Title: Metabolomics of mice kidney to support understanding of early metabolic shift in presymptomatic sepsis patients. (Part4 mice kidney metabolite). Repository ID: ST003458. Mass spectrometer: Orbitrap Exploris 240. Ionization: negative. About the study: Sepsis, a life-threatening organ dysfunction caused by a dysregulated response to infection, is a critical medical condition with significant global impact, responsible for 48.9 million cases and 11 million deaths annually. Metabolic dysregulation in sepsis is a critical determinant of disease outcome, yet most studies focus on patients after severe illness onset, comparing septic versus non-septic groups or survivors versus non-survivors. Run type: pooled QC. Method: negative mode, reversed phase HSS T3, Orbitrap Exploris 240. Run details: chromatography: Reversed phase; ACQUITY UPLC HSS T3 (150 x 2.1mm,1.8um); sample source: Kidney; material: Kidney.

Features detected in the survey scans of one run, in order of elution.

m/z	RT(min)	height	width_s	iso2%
511.792	0.11	1.5e5	5	-
494.790	0.11	1.4e5	8	44
656.715	0.12	2.2e5	5	11
465.787	0.12	1.6e5	5	-
348.859	0.12	1.5e5	9	-
101.941	0.12	1.3e5	9	-
611.717	0.12	1.2e5	7	32
349.867	0.12	1.1e5	15	-
232.931	0.12	7.0e4	16	-
463.793	0.12	6.4e4	6	-
654.720	0.12	5.4e4	5	-
116.929	0.13	1.6e5	5	-
498.785	0.13	7.5e4	6	-
321.872	0.14	6.1e4	8	-
184.957	0.15	9.5e4	15	-
310.865	0.15	9.2e4	11	-
316.870	0.15	6.2e4	7	-
102.902	0.16	8.2e4	17	-
100.904	0.17	9.8e4	16	-
562.728	0.18	5.2e4	29	-
142.947	0.20	5.5e4	39	-
330.887	0.21	1.1e5	17	-
100.905	0.22	1.8e5	14	-
200.933	0.23	7.7e4	43	-
234.761	0.23	7.3e4	29	-
342.871	0.23	5.6e4	34	-
416.797	0.24	1.1e5	42	-
199.936	0.24	6.6e4	52	-
232.764	0.25	1.0e5	29	-
344.866	0.29	2.6e5	40	28
197.940	0.30	1.1e5	53	-
212.882	0.30	6.6e4	51	-
170.941	0.33	3.1e5	46	-
230.766	0.33	6.3e4	30	-
196.941	0.35	1.1e5	44	-
159.869	0.36	1.1e5	51	-
154.947	0.38	1.5e5	53	-
270.866	0.40	5.7e4	36	-
127.870	0.41	1.4e5	11	-
138.860	0.41	6.1e4	47	-
315.864	0.54	7.0e4	38	-
461.794	0.56	9.5e4	43	-
178.880	0.59	7.2e4	51	-
123.902	0.70	9.0e4	26	-
463.794	0.78	8.6e4	44	-
219.863	0.84	8.6e4	31	-
274.859	0.84	6.9e4	41	-
207.837	0.86	2.0e5	26	-
205.840	0.86	1.7e5	28	-
199.899	0.86	1.4e5	38	-
233.931	0.86	1.3e5	43	-
153.913	0.86	1.3e5	39	-
123.902	0.86	1.3e5	17	-
187.874	0.86	1.0e5	28	-
223.902	0.86	1.0e5	23	-
133.907	0.86	8.5e4	38	-
163.847	0.86	8.0e4	26	-
248.904	0.86	7.7e4	27	-
189.870	0.86	7.4e4	29	-
91.912	0.86	6.3e4	38	-
169.907	0.86	6.3e4	32	-
238.875	0.86	6.2e4	25	-
209.834	0.86	6.0e4	24	-
293.885	0.86	5.7e4	19	-
123.878	0.86	5.6e4	15	-
213.873	0.86	5.2e4	27	-
252.916	0.86	5.2e4	23	-
144.923	0.86	5.2e4	25	-
275.918	0.89	6.8e4	23	-
465.787	0.90	1.5e5	40	-
511.793	0.90	1.4e5	38	13
656.715	0.90	1.2e5	35	-
231.871	0.90	1.0e5	31	-
229.874	0.92	2.4e5	38	-
134.988	0.92	1.9e5	23	-
128.878	0.92	1.8e5	7	-
210.884	0.92	9.7e4	52	-
248.887	0.92	8.0e4	7	-
149.887	0.92	6.8e4	9	-
246.965	0.92	6.3e4	15	-
185.845	0.92	5.9e4	7	-
163.929	0.92	5.8e4	6	-
118.993	0.93	9.3e4	19	-
189.858	0.93	6.8e4	7	-
162.839	0.94	3.3e5	7	32
334.838	0.94	1.3e5	46	41
183.848	0.94	9.5e4	7	-
160.842	0.95	3.2e5	7	-
219.845	0.95	1.3e5	31	-
187.861	0.95	1.0e5	7	-
238.858	0.95	6.5e4	6	-
221.842	0.97	1.0e5	31	-
161.850	0.97	7.3e4	23	-
294.880	1.01	2.2e5	4	60
275.906	1.01	1.1e5	4	-
303.912	1.01	9.7e4	4	-
276.914	1.01	7.3e4	3	-
129.936	1.01	5.8e4	6	-
304.871	1.02	3.7e5	3	57
302.874	1.02	3.3e5	3	-
